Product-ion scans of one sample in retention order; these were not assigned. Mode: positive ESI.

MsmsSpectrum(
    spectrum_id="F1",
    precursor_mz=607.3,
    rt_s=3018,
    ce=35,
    peaks={
    607.0: 100
}
)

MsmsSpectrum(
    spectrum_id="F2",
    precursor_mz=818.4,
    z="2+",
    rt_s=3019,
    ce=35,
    peaks={
    471.9: 2,
    473.0: 1,
    571.0: 2,
    642.1: 1,
    679.8: 1,
    680.6: 1,
    736.4: 7,
    737.1: 2,
    737.7: 1,
    744.7: 1,
    786.5: 17,
    787.3: 6,
    809.5: 12,
    810.1: 10,
    810.8: 8,
    818.1: 100,
    818.8: 68,
    995.1: 1,
    1065.2: 1,
    1066.2: 1,
    1164.3: 3,
    1165.3: 3,
    1166.2: 1,
    1358.5: 1,
    1359.4: 1
}
)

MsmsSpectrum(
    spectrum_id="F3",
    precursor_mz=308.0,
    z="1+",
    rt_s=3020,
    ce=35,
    peaks={
    234.0: 1,
    255.1: 1,
    265.7: 1,
    271.9: 1,
    279.7: 1,
    280.7: 1,
    289.8: 1,
    290.7: 1,
    307.7: 100
}
)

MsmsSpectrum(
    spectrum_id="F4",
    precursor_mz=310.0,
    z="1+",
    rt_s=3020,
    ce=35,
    peaks={
    139.9: 1,
    169.1: 1,
    171.8: 1,
    210.8: 1,
    213.8: 1,
    222.2: 1,
    229.8: 1,
    249.7: 1,
    264.8: 1,
    279.7: 1,
    281.7: 1,
    283.0: 1,
    289.7: 1,
    291.1: 1,
    291.9: 1,
    292.9: 1,
    309.6: 100
}
)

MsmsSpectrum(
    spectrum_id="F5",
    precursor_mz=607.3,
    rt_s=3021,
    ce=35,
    peaks={
    607.0: 100
}
)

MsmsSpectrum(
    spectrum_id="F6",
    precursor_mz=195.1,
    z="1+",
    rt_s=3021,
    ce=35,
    peaks={
    161.1: 100,
    176.8: 35
}
)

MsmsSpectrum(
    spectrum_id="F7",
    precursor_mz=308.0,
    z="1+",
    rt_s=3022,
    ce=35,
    peaks={
    163.8: 1,
    194.0: 1,
    197.0: 1,
    222.8: 1,
    236.8: 1,
    237.9: 1,
    249.9: 1,
    254.1: 1,
    266.8: 1,
    271.7: 1,
    272.8: 1,
    280.2: 1,
    287.3: 1,
    290.2: 1,
    290.9: 1,
    307.6: 100
}
)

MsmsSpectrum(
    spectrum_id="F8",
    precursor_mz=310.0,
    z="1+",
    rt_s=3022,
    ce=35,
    peaks={
    139.0: 1,
    155.9: 1,
    169.8: 1,
    197.8: 1,
    224.0: 1,
    238.8: 1,
    242.0: 1,
    249.9: 1,
    252.1: 1,
    264.0: 1,
    265.7: 1,
    268.8: 1,
    273.7: 1,
    281.7: 1,
    286.0: 1,
    289.0: 1,
    289.7: 1,
    291.0: 1,
    291.8: 1,
    293.0: 1,
    295.3: 1,
    309.6: 100
}
)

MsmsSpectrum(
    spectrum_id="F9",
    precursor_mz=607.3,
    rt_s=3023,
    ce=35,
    peaks={
    607.0: 100
}
)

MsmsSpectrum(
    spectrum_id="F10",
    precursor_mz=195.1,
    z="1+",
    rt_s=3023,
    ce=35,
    peaks={
    119.0: 1,
    134.1: 1,
    148.9: 1,
    194.7: 100
}
)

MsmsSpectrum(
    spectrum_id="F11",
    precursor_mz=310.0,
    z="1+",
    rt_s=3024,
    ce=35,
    peaks={
    113.0: 1,
    232.2: 1,
    244.8: 1,
    249.7: 1,
    268.7: 1,
    281.8: 1,
    286.8: 1,
    291.3: 1,
    292.2: 1,
    293.1: 1,
    298.1: 1,
    309.6: 100
}
)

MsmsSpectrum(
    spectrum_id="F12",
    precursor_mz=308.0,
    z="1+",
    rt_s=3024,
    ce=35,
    peaks={
    96.9: 1,
    138.8: 1,
    201.8: 1,
    207.0: 1,
    207.9: 1,
    213.1: 1,
    234.8: 1,
    250.0: 1,
    262.9: 1,
    266.7: 1,
    272.1: 1,
    272.7: 1,
    277.9: 1,
    279.9: 1,
    287.1: 1,
    287.9: 1,
    289.7: 1,
    290.8: 1,
    299.1: 1,
    307.6: 100
}
)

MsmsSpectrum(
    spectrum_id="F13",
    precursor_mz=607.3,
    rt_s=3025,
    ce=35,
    peaks={
    607.1: 100
}
)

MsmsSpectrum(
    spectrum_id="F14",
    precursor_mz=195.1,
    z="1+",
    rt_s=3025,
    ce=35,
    peaks={
    152.8: 100,
    177.8: 78
}
)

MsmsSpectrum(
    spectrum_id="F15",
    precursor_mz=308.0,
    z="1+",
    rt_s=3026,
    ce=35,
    peaks={
    307.7: 100
}
)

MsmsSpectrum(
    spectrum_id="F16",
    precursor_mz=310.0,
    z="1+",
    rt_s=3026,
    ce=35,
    peaks={
    144.8: 1,
    180.8: 1,
    191.0: 1,
    193.8: 1,
    204.0: 1,
    211.9: 1,
    239.1: 1,
    249.9: 1,
    250.9: 1,
    251.8: 1,
    263.9: 1,
    274.2: 1,
    291.1: 1,
    291.7: 1,
    293.0: 1,
    298.7: 1,
    309.6: 100
}
)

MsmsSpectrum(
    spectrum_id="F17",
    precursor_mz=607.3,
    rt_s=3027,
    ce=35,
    peaks={
    607.0: 100
}
)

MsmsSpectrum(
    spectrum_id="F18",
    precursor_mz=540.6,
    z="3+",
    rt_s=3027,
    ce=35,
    peaks={
    534.7: 100,
    736.3: 19
}
)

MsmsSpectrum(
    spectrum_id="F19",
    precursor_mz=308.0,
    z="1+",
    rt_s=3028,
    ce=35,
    peaks={
    169.0: 1,
    181.8: 1,
    211.8: 1,
    222.9: 1,
    240.0: 1,
    248.9: 1,
    262.8: 1,
    263.8: 1,
    276.2: 1,
    280.8: 1,
    286.0: 1,
    290.8: 1,
    307.7: 100
}
)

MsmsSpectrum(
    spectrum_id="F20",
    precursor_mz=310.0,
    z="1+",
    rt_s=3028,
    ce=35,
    peaks={
    164.8: 1,
    192.1: 1,
    195.9: 1,
    235.8: 1,
    238.8: 1,
    241.9: 1,
    243.9: 1,
    263.9: 1,
    291.9: 1,
    293.0: 1,
    309.6: 100
}
)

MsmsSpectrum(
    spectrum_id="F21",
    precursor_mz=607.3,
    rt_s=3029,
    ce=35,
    peaks={
    607.0: 100
}
)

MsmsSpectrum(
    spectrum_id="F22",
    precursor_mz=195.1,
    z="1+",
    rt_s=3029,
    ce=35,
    peaks={
    134.9: 100,
    192.1: 30
}
)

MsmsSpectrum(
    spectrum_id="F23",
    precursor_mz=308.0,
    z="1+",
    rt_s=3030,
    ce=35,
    peaks={
    212.9: 1,
    233.8: 1,
    244.9: 1,
    249.0: 1,
    277.8: 1,
    279.8: 1,
    286.8: 1,
    287.8: 1,
    288.8: 1,
    289.8: 1,
    291.0: 1,
    298.8: 1,
    307.6: 100
}
)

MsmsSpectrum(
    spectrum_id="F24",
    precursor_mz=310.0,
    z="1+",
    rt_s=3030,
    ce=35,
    peaks={
    164.0: 1,
    199.8: 1,
    209.9: 1,
    212.9: 1,
    250.7: 1,
    251.9: 1,
    263.8: 1,
    264.8: 1,
    268.8: 1,
    273.8: 1,
    274.9: 1,
    281.7: 1,
    282.8: 1,
    288.8: 1,
    291.2: 1,
    291.9: 1,
    292.9: 1,
    309.7: 100
}
)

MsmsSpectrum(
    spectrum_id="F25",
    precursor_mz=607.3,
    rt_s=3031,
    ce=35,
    peaks={
    607.0: 100
}
)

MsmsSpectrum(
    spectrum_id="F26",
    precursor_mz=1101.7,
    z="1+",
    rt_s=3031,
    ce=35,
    peaks={
    485.1: 6,
    486.0: 10,
    607.0: 4,
    608.0: 4,
    646.9: 11,
    648.0: 16,
    664.4: 4,
    665.0: 57,
    665.9: 100,
    835.1: 5,
    860.1: 5,
    874.4: 3,
    876.0: 3,
    892.2: 20,
    893.1: 20,
    971.1: 5,
    989.3: 3,
    1043.3: 7,
    1044.1: 68,
    1084.2: 53
}
)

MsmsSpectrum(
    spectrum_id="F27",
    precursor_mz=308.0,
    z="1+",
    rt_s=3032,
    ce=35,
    peaks={
    178.8: 1,
    261.9: 1,
    263.9: 1,
    265.7: 1,
    266.8: 1,
    279.8: 1,
    283.4: 1,
    287.8: 1,
    288.8: 1,
    289.8: 1,
    290.8: 1,
    307.6: 100
}
)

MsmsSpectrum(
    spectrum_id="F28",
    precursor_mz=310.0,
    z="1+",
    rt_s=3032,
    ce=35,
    peaks={
    113.9: 1,
    152.0: 1,
    163.8: 1,
    192.8: 1,
    221.8: 1,
    237.8: 1,
    245.8: 1,
    252.0: 1,
    263.9: 1,
    274.8: 1,
    283.0: 1,
    289.9: 1,
    291.2: 1,
    292.0: 1,
    292.7: 1,
    309.6: 100
}
)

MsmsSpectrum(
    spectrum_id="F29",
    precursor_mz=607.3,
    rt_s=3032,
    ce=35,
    peaks={
    607.0: 100
}
)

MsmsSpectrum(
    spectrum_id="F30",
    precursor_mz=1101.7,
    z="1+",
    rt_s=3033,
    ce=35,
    peaks={
    485.1: 6,
    486.0: 9,
    599.0: 4,
    607.1: 4,
    608.0: 4,
    646.9: 10,
    648.0: 21,
    665.0: 76,
    666.1: 100,
    835.2: 3,
    860.0: 6,
    892.3: 19,
    893.1: 21,
    971.2: 6,
    1043.3: 9,
    1044.3: 69,
    1074.3: 3,
    1084.2: 57
}
)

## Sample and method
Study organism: Solanum lycopersicum
Acquired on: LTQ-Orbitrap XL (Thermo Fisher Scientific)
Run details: tissue: fruit; ecotype: Micro-Tom; dev stage: stage 2 fruit; organism: Solanum lycopersicum; cultivar: Micro-Tom
Title: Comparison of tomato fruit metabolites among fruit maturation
